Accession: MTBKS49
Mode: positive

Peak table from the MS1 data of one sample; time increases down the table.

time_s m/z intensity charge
583 621.273 1.5e2 -
583 142.989 4.9e1 -
584 480.662 6.0e1 2
584 464.675 1.1e2 -
584 497.656 4.1e1 -
585 623.278 5.9e1 -
585 928.369 5.2e1 -
586 928.357 5.8e1 -
587 186.982 7.4e1 -
587 133.977 6.2e1 -
587 141.958 4.1e1 -
589 140.989 1.1e2 -
589 149.934 8.9e1 -
590 142.993 4.4e1 -
590 177.055 6.6e1 -
592 140.994 9.3e1 -
592 149.025 4.5e1 -
594 111.520 4.6e1 -
595 178.992 4.4e1 -
596 465.170 3.9e1 -
597 253.217 1.1e2 -
597 139.990 6.7e1 -
600 153.128 4.9e1 -
600 141.984 4.0e1 -
601 135.118 1.2e2 -
601 162.992 3.9e1 -
601 346.296 8.2e1 1
601 297.245 5.8e1 -
602 114.959 4.2e1 -
602 353.209 1.3e2 -
602 338.243 5.3e1 -
602 125.964 4.5e1 -
603 111.119 6.0e1 -
603 338.238 4.7e1 -
603 101.507 1.0e2 -
603 928.363 4.4e1 -
604 191.180 1.4e2 -
604 142.990 4.8e1 -
604 125.967 4.8e1 -
604 254.222 4.7e1 -
605 367.148 4.3e1 -
605 464.678 4.9e1 -
606 464.670 4.8e1 1
608 254.219 4.8e1 -
608 391.292 3.8e1 -
609 186.980 6.9e1 -
610 476.277 8.6e1 -
610 297.083 3.6e1 -
611 332.276 4.0e1 1
611 397.233 3.6e1 -
611 381.260 9.7e1 -
613 141.985 4.8e1 -
613 376.308 4.8e1 -
613 519.322 4.7e1 -
614 153.129 3.8e1 -
614 338.237 5.2e1 -
615 140.998 7.4e1 -
615 346.297 7.4e1 -
615 397.233 3.8e1 -
615 376.308 4.8e1 -
616 243.887 5.1e1 -
617 316.321 4.5e1 -
618 140.953 6.7e1 -
618 623.282 4.5e1 -
618 178.994 4.2e1 -
618 142.993 4.0e1 -
618 114.960 4.0e1 -
619 140.996 8.8e1 -
620 186.981 7.7e1 -
620 181.122 6.1e1 -
620 213.150 5.8e1 -
621 381.263 8.8e1 -
623 293.211 6.7e1 -
623 141.986 3.7e1 -
623 621.277 8.1e1 -
623 125.967 4.4e1 -
624 476.278 1.9e2 -
624 245.881 3.6e1 -
626 182.965 6.5e1 -
626 142.990 3.9e1 -
626 213.151 5.3e1 -
627 519.329 1.2e2 -
627 140.953 6.2e1 -
627 477.283 5.4e1 -
628 243.885 6.5e1 -
629 243.882 7.2e1 -
630 140.992 1.1e2 -
630 141.985 3.9e1 -
631 354.282 4.3e1 -
632 182.962 7.1e1 -
632 316.321 4.1e1 -
632 119.960 3.7e1 -
632 407.260 4.6e1 -
634 245.885 3.9e1 -
635 140.997 8.9e1 -
635 181.124 4.9e1 -
635 213.147 4.7e1 -
635 114.959 3.7e1 -
638 407.253 5.9e1 -
638 354.288 3.8e1 -
641 140.997 8.8e1 -
642 142.991 4.0e1 -
642 178.991 3.9e1 -
644 114.960 3.9e1 -
647 154.968 4.9e1 -
647 149.024 5.5e1 -
648 182.963 7.5e1 -
648 140.996 7.5e1 -
648 141.985 4.4e1 -
648 672.284 4.2e1 -
651 391.278 3.7e1 -
651 101.071 5.2e1 -
652 407.258 6.4e1 -
652 142.992 4.6e1 -
653 149.934 9.5e1 -
655 112.517 4.6e1 -
655 178.990 3.8e1 -
656 154.965 4.7e1 -
656 408.262 3.9e1 -
657 186.980 6.8e1 -
658 339.289 8.0e1 1
658 133.976 6.6e1 -
658 457.180 1.2e2 2
660 245.880 3.7e1 -
661 140.993 9.2e1 -
662 339.289 9.6e1 -
662 177.056 5.8e1 -
662 407.262 5.3e1 -
662 137.965 4.9e1 -
662 125.966 3.9e1 -
663 186.979 7.0e1 -
665 397.382 5.5e1 -
665 408.262 3.8e1 -
665 672.308 9.3e1 -
666 673.302 8.3e1 -
666 507.206 4.8e1 -
667 140.953 6.1e1 -
668 705.293 4.2e1 -
669 672.309 8.4e1 -
671 397.386 6.0e1 -
672 339.293 8.0e1 1
672 339.288 9.8e1 1
672 140.951 4.8e1 -
673 186.982 6.8e1 -
673 140.993 8.7e1 -
674 521.344 1.5e2 -
674 674.306 3.7e1 -
676 479.302 6.1e1 -
676 673.302 6.0e1 -
676 149.022 4.5e1 -
676 507.199 4.4e1 -
677 407.256 6.0e1 -
677 408.265 4.6e1 -
677 142.989 5.1e1 -
680 112.016 1.8e2 -
680 100.012 1.3e2 -
680 433.270 5.6e1 -
680 111.520 5.5e1 -
680 182.963 8.6e1 -
681 245.882 4.3e1 -
682 149.025 5.5e1 -
684 479.301 5.0e1 -
684 140.953 4.4e1 -
684 142.993 4.4e1 -
685 142.989 4.8e1 -
686 673.306 4.7e1 1
686 457.677 4.3e1 -
688 672.318 6.4e1 -
690 397.383 7.4e1 -
690 149.933 9.0e1 -
691 186.979 6.6e1 -
691 433.269 5.0e1 -
692 599.418 3.8e1 -
694 141.985 3.7e1 -
695 154.968 5.8e1 -
696 142.990 4.3e1 -
697 186.981 6.9e1 -
699 245.880 3.9e1 -
699 125.965 3.6e1 -
699 521.348 6.2e1 -
700 507.203 5.2e1 -
701 245.883 5.2e1 -
702 243.884 1.0e2 -
702 397.380 8.3e1 -
702 125.967 3.7e1 -
703 139.989 8.6e1 -
704 140.953 5.5e1 -
704 433.272 5.2e1 -
706 140.990 1.2e2 -
706 101.072 6.9e1 -
706 177.055 6.5e1 -
706 245.882 4.2e1 -
708 140.995 8.7e1 -
708 599.418 4.2e1 -
709 142.990 5.1e1 -
709 339.291 8.5e1 1
710 243.885 9.8e1 -
711 599.425 4.5e1 -
715 455.293 5.5e1 -
715 427.214 3.9e1 -
